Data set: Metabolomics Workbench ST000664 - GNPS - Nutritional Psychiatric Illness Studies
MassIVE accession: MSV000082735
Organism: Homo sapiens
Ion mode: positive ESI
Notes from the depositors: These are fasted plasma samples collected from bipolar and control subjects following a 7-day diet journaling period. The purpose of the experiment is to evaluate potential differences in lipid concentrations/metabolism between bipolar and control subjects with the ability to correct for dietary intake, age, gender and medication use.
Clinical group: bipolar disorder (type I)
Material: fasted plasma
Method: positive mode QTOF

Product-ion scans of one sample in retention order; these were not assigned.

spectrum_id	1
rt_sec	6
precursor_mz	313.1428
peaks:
59.059   53
91.054   693
149.022   999
205.086   194
239.074   60
296.224   33
$$$$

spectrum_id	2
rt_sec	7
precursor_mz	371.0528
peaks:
59.063   524
116.969   253
129.059   55
146.872   77
195.037   800
232.987   162
293.006   234
293.044   62
329.007   138
371.051   999
$$$$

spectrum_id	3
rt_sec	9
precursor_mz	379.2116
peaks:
149.024   407
172.944   155
214.953   999
232.965   123
256.966   336
256.998   246
258.944   271
258.971   316
296.960   119
379.215   233
$$$$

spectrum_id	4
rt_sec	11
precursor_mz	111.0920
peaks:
54.032   72
56.048   181
68.048   37
69.061   41
70.061   53
81.041   370
82.994   29
83.056   219
95.054   311
96.063   999
$$$$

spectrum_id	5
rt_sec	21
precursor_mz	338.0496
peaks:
71.034   224
73.030   48
88.059   190
90.056   41
105.084   47
177.033   999
179.030   972
230.033   37
232.031   57
285.031   140
$$$$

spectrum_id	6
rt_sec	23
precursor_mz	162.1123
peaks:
57.031   155
58.064   103
58.069   78
59.072   92
60.081   558
60.088   80
85.025   438
102.086   408
103.034   999
120.963   409
$$$$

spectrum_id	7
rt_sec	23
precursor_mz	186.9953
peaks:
104.993   999
112.896   137
186.995   217
$$$$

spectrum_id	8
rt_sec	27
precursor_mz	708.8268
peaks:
136.941   261
218.944   165
234.916   585
316.921   606
332.894   682
414.895   451
512.873   795
528.850   209
610.850   999
708.826   601
$$$$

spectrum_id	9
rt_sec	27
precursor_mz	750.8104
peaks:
292.876   924
316.924   280
332.890   298
456.881   282
472.857   422
554.865   527
570.829   377
652.829   296
652.846   489
750.814   999
$$$$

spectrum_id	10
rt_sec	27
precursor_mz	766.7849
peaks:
234.915   220
292.880   414
308.848   347
472.853   313
488.836   313
570.817   221
570.838   419
586.806   369
668.800   362
766.778   999
$$$$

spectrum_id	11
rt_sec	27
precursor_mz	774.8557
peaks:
218.944   292
300.949   258
316.920   744
332.892   248
398.929   325
496.898   626
578.904   376
594.881   509
676.883   278
774.857   999
$$$$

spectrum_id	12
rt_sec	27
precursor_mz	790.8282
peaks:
234.918   436
316.923   999
332.895   523
414.896   560
496.896   511
512.873   723
594.875   992
610.845   565
692.858   300
790.823   691
$$$$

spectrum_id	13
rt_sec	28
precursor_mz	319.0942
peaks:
94.931   43
136.941   183
138.938   291
160.900   17
218.942   78
220.942   128
234.918   21
236.913   69
274.912   72
319.095   999
$$$$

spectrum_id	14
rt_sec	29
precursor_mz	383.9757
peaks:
136.942   20
202.970   10
218.942   10
219.947   29
285.969   12
293.979   119
337.970   103
339.977   82
346.016   43
383.978   999
$$$$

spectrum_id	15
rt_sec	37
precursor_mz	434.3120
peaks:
59.063   111
119.086   393
120.090   264
121.093   67
135.081   159
136.085   109
282.143   51
283.145   65
417.218   999
434.312   714
$$$$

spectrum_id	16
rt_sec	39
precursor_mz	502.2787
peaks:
70.065   8
88.077   219
119.085   111
135.079   21
281.140   29
315.266   7
415.210   189
431.351   10
449.362   9
502.279   999
$$$$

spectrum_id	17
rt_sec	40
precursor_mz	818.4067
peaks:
119.086   102
135.083   35
281.136   41
387.178   265
404.208   124
415.211   999
432.238   457
818.418   232
$$$$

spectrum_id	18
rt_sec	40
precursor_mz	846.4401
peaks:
119.086   118
135.081   34
281.139   71
415.211   999
432.238   416
846.441   158
$$$$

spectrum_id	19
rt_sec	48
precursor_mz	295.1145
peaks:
116.967   197
133.066   221
165.055   99
166.058   145
194.123   93
195.035   364
221.118   314
222.122   999
237.086   353
278.183   457
$$$$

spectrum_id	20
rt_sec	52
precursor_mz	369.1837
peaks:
55.056   24
83.050   136
175.017   77
227.046   69
257.060   125
313.120   999
327.085   24
369.183   612
$$$$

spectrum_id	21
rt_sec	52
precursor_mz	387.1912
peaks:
83.051   85
175.015   235
227.050   54
231.079   47
258.059   84
313.120   225
314.122   601
331.132   345
369.173   54
370.187   999
$$$$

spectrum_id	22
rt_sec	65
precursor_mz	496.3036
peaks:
100.114   221
119.086   91
184.077   58
263.129   690
283.172   117
397.201   513
461.356   79
479.358   39
479.385   58
496.305   999
$$$$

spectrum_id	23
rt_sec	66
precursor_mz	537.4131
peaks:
195.036   136
223.166   149
224.173   159
389.340   136
465.379   134
484.377   151
501.401   189
502.396   999
519.398   445
537.419   524
$$$$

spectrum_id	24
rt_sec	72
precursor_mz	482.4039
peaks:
133.085   152
184.073   999
279.233   149
283.175   585
401.342   220
411.317   137
429.335   430
447.348   565
465.355   806
482.404   821
$$$$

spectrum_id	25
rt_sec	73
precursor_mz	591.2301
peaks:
116.968   116
134.979   26
195.036   999
531.239   23
532.250   75
533.401   21
591.235   166
$$$$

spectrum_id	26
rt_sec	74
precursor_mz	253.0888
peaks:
59.063   449
88.939   42
114.952   49
116.968   725
134.977   75
152.989   36
195.036   999
253.091   92
$$$$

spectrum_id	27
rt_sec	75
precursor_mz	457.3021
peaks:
59.063   410
135.080   32
161.131   49
280.233   47
314.984   87
396.997   49
399.238   105
399.257   28
440.345   29
457.305   999
$$$$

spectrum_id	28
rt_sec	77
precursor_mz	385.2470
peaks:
59.062   497
59.090   34
271.109   74
368.320   214
385.245   999
$$$$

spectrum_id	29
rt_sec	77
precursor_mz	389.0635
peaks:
116.968   292
134.979   48
195.036   999
371.055   208
389.067   100
$$$$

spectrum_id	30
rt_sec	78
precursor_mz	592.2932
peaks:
104.105   19
195.036   446
196.040   102
398.310   116
398.332   19
429.185   80
521.394   67
532.269   235
557.393   69
592.288   999
$$$$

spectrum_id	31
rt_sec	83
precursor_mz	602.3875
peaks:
104.108   37
184.073   108
526.324   41
544.336   999
602.391   53
$$$$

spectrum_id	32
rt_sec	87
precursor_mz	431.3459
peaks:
59.063   708
116.968   33
195.036   126
237.083   126
431.350   999
$$$$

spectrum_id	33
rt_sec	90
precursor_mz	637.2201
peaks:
59.063   153
248.211   11
443.318   11
517.349   12
577.379   47
619.413   8
620.426   27
620.447   17
620.472   6
637.218   999
$$$$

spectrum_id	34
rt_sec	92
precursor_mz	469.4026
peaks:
173.135   46
291.231   186
349.164   56
349.350   97
367.357   84
397.348   122
405.371   47
415.357   999
433.368   909
451.376   134
$$$$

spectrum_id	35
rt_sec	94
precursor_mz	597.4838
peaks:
59.062   157
104.110   36
285.016   51
416.144   39
431.186   40
524.107   141
535.280   28
537.342   92
580.168   384
597.480   999
$$$$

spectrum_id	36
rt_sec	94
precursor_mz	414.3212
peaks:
89.060   47
121.066   146
133.085   45
165.091   152
209.118   62
247.204   36
271.154   931
291.231   42
397.201   47
397.293   999
$$$$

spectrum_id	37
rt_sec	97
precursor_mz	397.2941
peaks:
119.084   95
121.067   162
133.067   125
135.082   87
149.023   190
177.111   89
209.113   133
271.154   510
380.219   195
397.293   999
$$$$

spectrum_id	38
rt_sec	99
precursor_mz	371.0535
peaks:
59.062   210
116.968   331
165.093   181
184.857   191
195.035   852
227.129   270
228.132   209
329.011   199
353.046   235
371.056   999
$$$$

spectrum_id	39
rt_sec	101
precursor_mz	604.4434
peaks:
133.084   32
184.073   92
305.247   67
349.274   29
447.264   23
519.319   34
528.346   60
546.356   934
587.414   242
604.440   999
$$$$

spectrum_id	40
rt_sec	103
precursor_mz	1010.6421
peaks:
177.112   11
459.250   37
496.338   67
518.320   188
534.282   19
762.971   11
926.503   9
991.635   12
991.669   38
1010.648   999
$$$$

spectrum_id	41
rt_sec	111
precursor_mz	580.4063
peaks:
104.108   26
184.073   113
504.344   58
522.354   999
580.404   144
$$$$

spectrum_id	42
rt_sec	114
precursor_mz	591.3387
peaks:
59.063   108
195.034   27
397.263   21
427.013   18
511.447   26
533.349   315
559.402   19
573.442   58
574.396   22
591.342   999
$$$$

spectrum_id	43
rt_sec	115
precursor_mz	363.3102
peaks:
89.060   225
119.084   88
133.089   220
151.097   74
187.134   110
195.121   999
302.978   140
303.213   735
345.284   75
363.308   953
$$$$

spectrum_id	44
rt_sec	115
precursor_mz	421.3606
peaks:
59.062   478
195.037   176
281.157   599
319.188   375
320.199   999
325.030   163
326.044   130
338.982   133
361.177   137
403.335   181
$$$$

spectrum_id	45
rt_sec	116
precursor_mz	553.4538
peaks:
59.064   341
466.221   71
493.336   73
510.273   99
553.457   999
$$$$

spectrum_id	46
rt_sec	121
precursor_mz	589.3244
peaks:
59.063   100
195.045   16
201.044   21
309.011   23
339.257   22
395.068   84
395.280   19
529.329   29
571.442   17
589.327   999
$$$$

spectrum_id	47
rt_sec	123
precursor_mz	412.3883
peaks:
59.062   824
83.083   22
100.111   63
217.019   133
218.022   195
232.975   28
232.987   111
293.002   168
377.303   36
412.387   999
$$$$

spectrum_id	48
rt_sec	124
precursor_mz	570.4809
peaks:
89.061   123
133.086   235
177.112   158
221.138   36
265.165   22
283.174   32
327.202   47
371.228   999
512.362   67
553.430   147
$$$$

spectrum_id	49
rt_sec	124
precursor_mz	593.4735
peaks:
195.035   105
279.235   198
435.352   105
462.360   182
557.448   317
557.475   167
558.461   802
575.469   916
576.461   243
593.473   999
$$$$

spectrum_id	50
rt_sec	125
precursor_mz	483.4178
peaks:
89.061   235
90.065   59
104.108   114
133.087   328
134.090   91
177.113   167
178.117   79
283.175   999
284.179   938
466.380   520
$$$$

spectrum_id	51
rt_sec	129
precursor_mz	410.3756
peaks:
59.063   531
115.077   11
149.023   167
167.033   17
261.149   17
279.162   16
352.321   13
393.229   59
393.318   15
410.374   999
$$$$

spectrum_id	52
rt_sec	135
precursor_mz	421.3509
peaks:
89.058   261
133.088   423
135.116   147
198.962   179
239.151   872
257.000   610
301.207   220
314.004   225
338.961   379
421.345   999
$$$$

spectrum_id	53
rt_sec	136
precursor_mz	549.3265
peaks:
119.086   358
120.089   136
133.065   69
263.128   92
264.131   69
397.201   40
398.204   102
412.184   60
489.222   32
532.276   999
$$$$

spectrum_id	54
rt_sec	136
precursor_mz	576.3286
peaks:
119.085   253
133.065   53
243.104   20
263.129   92
277.122   18
307.117   34
397.199   69
411.182   56
531.273   525
576.328   999
$$$$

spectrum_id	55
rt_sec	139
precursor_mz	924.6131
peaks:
195.124   309
217.015   62
377.326   626
377.359   25
393.087   27
394.350   999
411.052   121
412.047   27
531.272   45
924.602   78
$$$$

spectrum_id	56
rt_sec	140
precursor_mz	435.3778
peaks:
59.063   241
157.099   39
195.036   108
279.212   52
296.199   40
314.993   83
377.198   126
400.341   16
417.335   166
435.375   999
$$$$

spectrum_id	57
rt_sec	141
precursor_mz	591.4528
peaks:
59.063   120
60.067   12
339.253   93
355.284   32
513.326   13
531.319   17
533.339   40
574.449   26
589.427   13
591.455   999
$$$$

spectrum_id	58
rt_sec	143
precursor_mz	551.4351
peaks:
59.063   78
119.086   194
120.090   130
237.162   82
238.166   87
295.193   624
313.196   72
313.209   142
534.290   839
551.436   999
$$$$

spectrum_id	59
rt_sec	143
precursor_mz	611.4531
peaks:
279.231   218
280.236   240
295.194   912
313.206   274
404.365   188
540.450   107
551.431   744
558.459   424
576.468   999
594.479   760
$$$$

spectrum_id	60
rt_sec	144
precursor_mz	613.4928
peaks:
279.233   65
280.234   64
391.360   47
392.361   116
406.376   103
435.345   47
436.349   151
560.474   593
578.484   999
596.494   642
$$$$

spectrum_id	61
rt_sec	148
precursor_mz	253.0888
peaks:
59.063   398
88.938   36
114.952   34
116.969   733
134.978   68
152.991   28
195.036   999
253.088   104
$$$$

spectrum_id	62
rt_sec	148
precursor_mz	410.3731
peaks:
59.064   529
149.024   619
217.023   144
261.151   158
279.163   69
375.317   80
392.356   82
393.220   385
393.312   140
410.373   999
$$$$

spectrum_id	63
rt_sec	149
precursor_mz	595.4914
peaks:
279.231   120
391.359   150
401.189   220
405.373   172
435.342   211
559.472   554
560.475   329
577.481   999
578.490   190
595.489   642
$$$$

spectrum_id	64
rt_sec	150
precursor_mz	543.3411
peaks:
104.108   85
240.102   24
341.305   49
459.214   26
506.291   48
506.355   121
506.387   39
513.816   38
526.443   39
543.344   999
$$$$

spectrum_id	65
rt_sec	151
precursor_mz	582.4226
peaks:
104.108   32
184.073   106
506.360   67
524.370   999
582.421   113
$$$$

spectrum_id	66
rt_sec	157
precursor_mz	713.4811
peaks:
59.063   178
239.165   94
431.006   105
519.399   999
546.344   75
617.473   137
637.307   168
651.369   82
653.479   290
655.428   194
$$$$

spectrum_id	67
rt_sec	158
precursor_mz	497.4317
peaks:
89.061   251
133.086   245
177.113   148
181.159   118
199.169   123
217.180   162
240.150   117
283.175   951
284.179   999
480.400   823
$$$$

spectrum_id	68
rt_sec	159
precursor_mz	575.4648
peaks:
277.216   94
389.340   81
403.359   102
425.351   68
459.374   91
461.363   253
515.243   414
539.444   76
557.454   561
575.462   999
$$$$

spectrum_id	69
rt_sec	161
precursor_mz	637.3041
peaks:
337.024   80
393.085   84
469.115   51
525.178   236
581.240   740
637.302   999
$$$$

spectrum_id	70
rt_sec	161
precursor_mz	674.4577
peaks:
267.123   296
323.185   414
415.173   243
433.184   232
471.235   249
489.247   323
527.298   461
545.308   719
601.371   300
674.458   999
$$$$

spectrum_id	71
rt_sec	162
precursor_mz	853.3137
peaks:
217.019   301
638.314   17
659.284   691
853.311   999
$$$$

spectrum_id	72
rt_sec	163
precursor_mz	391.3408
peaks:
89.061   206
116.971   165
133.087   166
149.022   963
167.036   126
195.036   136
195.124   999
196.038   134
197.038   94
309.220   107
$$$$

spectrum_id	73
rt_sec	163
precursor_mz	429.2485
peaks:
131.003   23
195.034   28
295.196   999
309.213   85
313.207   204
369.233   244
371.051   34
387.238   25
429.249   832
$$$$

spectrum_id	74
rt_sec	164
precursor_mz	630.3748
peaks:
100.114   80
119.086   183
133.063   89
195.038   41
263.128   74
307.118   51
397.194   71
411.184   33
531.269   513
630.373   999
$$$$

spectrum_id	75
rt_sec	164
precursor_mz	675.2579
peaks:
267.123   108
323.186   88
324.187   77
416.179   90
472.243   83
490.254   97
528.294   129
546.312   174
602.373   124
675.256   999
$$$$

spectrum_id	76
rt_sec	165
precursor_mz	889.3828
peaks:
59.064   89
195.036   360
253.089   999
695.359   297
831.332   28
889.381   220
$$$$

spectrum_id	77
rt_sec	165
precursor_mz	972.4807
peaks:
525.177   21
581.240   157
637.302   999
654.325   238
972.476   155
$$$$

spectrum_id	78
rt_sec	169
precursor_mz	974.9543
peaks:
337.295   191
338.298   120
581.245   188
637.301   877
638.306   197
638.345   99
643.295   99
643.315   231
654.312   100
659.291   999
$$$$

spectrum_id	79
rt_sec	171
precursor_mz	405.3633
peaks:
59.063   999
95.090   31
149.016   49
163.154   31
195.036   205
295.200   111
369.231   62
370.307   155
387.324   36
387.342   75
$$$$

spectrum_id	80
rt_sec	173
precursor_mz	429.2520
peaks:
295.194   999
313.204   151
327.216   20
369.233   131
429.250   857
$$$$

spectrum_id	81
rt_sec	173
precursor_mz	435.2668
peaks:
104.992   89
195.036   69
253.095   39
301.208   107
314.984   87
353.266   999
375.249   194
417.316   40
417.357   60
435.269   137
$$$$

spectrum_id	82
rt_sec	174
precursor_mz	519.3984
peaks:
59.064   7
195.036   14
217.019   12
237.156   7
239.161   283
303.229   80
325.271   177
413.213   6
519.399   999
$$$$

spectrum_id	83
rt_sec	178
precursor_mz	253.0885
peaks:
59.064   369
88.939   25
114.954   21
116.969   611
134.980   61
195.037   999
253.091   93
$$$$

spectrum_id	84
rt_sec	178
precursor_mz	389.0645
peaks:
116.969   292
134.979   40
195.037   999
371.056   169
389.068   54
$$$$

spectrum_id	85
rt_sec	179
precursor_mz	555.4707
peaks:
59.062   301
207.031   83
224.062   92
266.999   95
282.048   117
355.072   219
356.073   272
372.107   365
538.156   90
555.469   999
$$$$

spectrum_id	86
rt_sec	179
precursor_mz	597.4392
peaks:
59.063   171
245.222   45
263.237   90
281.247   240
299.258   119
317.271   149
561.480   102
562.490   220
579.499   232
597.448   999
$$$$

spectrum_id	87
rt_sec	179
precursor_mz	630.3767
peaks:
100.114   236
119.085   163
263.126   62
307.122   52
339.241   47
355.069   60
411.192   78
531.273   748
619.494   75
630.374   999
$$$$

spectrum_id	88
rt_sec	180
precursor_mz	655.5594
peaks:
59.063   165
444.343   20
525.180   21
526.185   68
581.244   37
582.244   276
638.306   770
655.558   999
$$$$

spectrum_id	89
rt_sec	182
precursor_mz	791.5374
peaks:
134.979   42
195.035   999
253.083   48
253.095   38
553.246   34
597.315   192
597.444   260
731.381   32
773.558   40
791.542   589
$$$$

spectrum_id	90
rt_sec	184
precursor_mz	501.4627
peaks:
59.063   620
147.114   57
369.346   437
375.962   60
501.456   999
$$$$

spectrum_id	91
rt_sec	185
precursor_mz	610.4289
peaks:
151.075   406
175.074   32
417.371   990
441.372   60
482.371   132
557.377   254
557.457   46
575.465   65
593.481   38
610.427   999
$$$$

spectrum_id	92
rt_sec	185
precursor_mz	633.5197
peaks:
59.063   201
102.095   9
335.186   28
353.200   141
373.236   12
397.206   6
534.263   43
573.246   32
573.262   7
633.518   999
$$$$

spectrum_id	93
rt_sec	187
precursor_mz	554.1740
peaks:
207.030   75
223.062   320
266.998   242
281.052   258
285.011   50
297.080   100
355.069   759
371.100   999
429.085   46
554.170   180
$$$$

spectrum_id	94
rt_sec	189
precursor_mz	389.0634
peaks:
116.968   302
134.979   44
195.036   999
371.053   202
389.063   64
$$$$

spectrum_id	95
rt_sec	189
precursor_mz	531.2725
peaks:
91.057   18
119.086   580
133.065   98
235.145   27
243.106   25
263.127   99
307.113   42
397.201   103
411.177   70
531.272   999
$$$$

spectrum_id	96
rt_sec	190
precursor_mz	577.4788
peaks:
175.145   58
405.372   53
461.357   88
463.372   47
477.390   81
532.299   50
541.451   62
541.474   76
559.471   999
577.478   989
$$$$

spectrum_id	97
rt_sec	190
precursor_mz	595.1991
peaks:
317.205   144
401.198   521
436.371   169
542.459   578
559.456   164
559.478   402
560.477   999
577.481   192
578.486   278
595.196   217
$$$$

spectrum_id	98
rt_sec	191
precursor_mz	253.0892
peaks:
59.063   377
88.939   34
114.954   28
116.969   737
134.978   54
152.989   25
195.036   999
253.086   86
$$$$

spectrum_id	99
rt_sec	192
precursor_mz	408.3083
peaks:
81.022   158
149.027   478
178.124   159
195.121   489
221.175   668
250.177   999
266.178   401
391.342   416
406.291   248
408.306   699
$$$$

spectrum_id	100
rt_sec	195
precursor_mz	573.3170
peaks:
119.088   113
133.099   104
161.132   234
195.035   707
217.020   647
473.349   66
532.222   182
555.429   122
556.439   75
573.320   999
$$$$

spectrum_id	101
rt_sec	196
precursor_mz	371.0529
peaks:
59.063   91
116.969   357
195.035   621
268.262   62
268.942   41
268.954   90
311.004   89
328.999   258
353.040   79
371.053   999
$$$$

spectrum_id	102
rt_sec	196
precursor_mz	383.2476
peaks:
323.225   999
324.228   32
341.236   162
383.251   191
$$$$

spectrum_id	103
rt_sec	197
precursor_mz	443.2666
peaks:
309.210   527
323.225   999
324.232   27
327.220   125
341.236   187
365.226   21
383.248   309
401.258   39
443.266   513
$$$$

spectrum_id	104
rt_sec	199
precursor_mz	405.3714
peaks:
59.065   40
195.034   141
314.273   150
323.224   489
327.292   44
341.231   149
345.214   187
370.303   85
387.050   48
405.366   999
$$$$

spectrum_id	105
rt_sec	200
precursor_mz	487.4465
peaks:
59.062   686
307.246   305
323.228   322
325.270   453
329.247   239
367.279   779
385.318   188
427.018   289
427.282   703
487.444   999
$$$$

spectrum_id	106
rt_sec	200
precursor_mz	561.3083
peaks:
217.018   999
367.283   112
543.491   26
561.304   221
$$$$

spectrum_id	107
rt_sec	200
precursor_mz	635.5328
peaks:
59.063   213
293.008   52
329.241   106
355.214   196
373.223   43
517.244   92
575.296   35
575.349   22
633.420   17
635.529   999
$$$$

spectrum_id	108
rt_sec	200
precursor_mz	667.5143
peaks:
309.207   215
323.225   533
327.216   37
341.234   119
382.264   15
383.240   82
473.357   51
607.496   405
625.496   27
667.516   999
$$$$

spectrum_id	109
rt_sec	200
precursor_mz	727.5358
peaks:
309.209   155
323.224   233
327.218   28
341.235   42
383.249   101
442.989   39
443.266   171
607.497   203
667.513   999
668.531   41
$$$$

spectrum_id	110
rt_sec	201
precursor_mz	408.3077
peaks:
81.021   129
206.149   141
220.169   202
221.174   872
222.180   120
250.178   999
266.174   283
362.300   180
391.346   123
408.306   644
$$$$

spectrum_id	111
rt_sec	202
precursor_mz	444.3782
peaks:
59.063   728
100.113   27
310.207   59
323.227   89
324.228   184
328.216   27
342.237   56
383.246   33
384.248   43
444.379   999
$$$$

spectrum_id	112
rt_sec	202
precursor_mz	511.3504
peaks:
59.063   952
184.070   155
195.040   291
214.951   46
217.018   537
317.170   223
368.289   60
390.973   999
493.353   278
494.407   139
$$$$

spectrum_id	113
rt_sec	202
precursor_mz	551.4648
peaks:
195.033   265
217.020   563
265.214   169
357.236   217
357.299   163
491.180   153
491.334   153
533.448   784
533.468   511
551.460   999
$$$$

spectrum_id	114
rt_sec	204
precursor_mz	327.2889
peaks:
57.072   85
95.090   46
98.985   94
146.873   34
152.063   172
153.069   146
168.058   165
215.030   204
251.046   90
327.291   999
$$$$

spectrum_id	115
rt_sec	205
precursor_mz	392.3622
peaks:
59.063   999
113.064   97
149.023   656
150.027   279
178.088   35
234.201   119
234.210   149
351.324   207
392.368   460
$$$$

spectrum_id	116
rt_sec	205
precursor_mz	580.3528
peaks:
116.968   87
134.977   31
195.036   999
455.240   34
522.297   36
544.515   25
562.460   50
$$$$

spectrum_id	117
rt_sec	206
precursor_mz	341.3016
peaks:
59.064   354
152.061   107
165.068   59
171.054   98
228.090   74
229.039   74
247.050   54
259.065   69
323.213   55
341.305   999
$$$$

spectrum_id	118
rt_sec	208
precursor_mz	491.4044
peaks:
59.064   439
195.037   43
379.170   54
409.290   135
431.238   124
433.337   39
456.369   40
482.865   41
489.755   41
491.400   999
$$$$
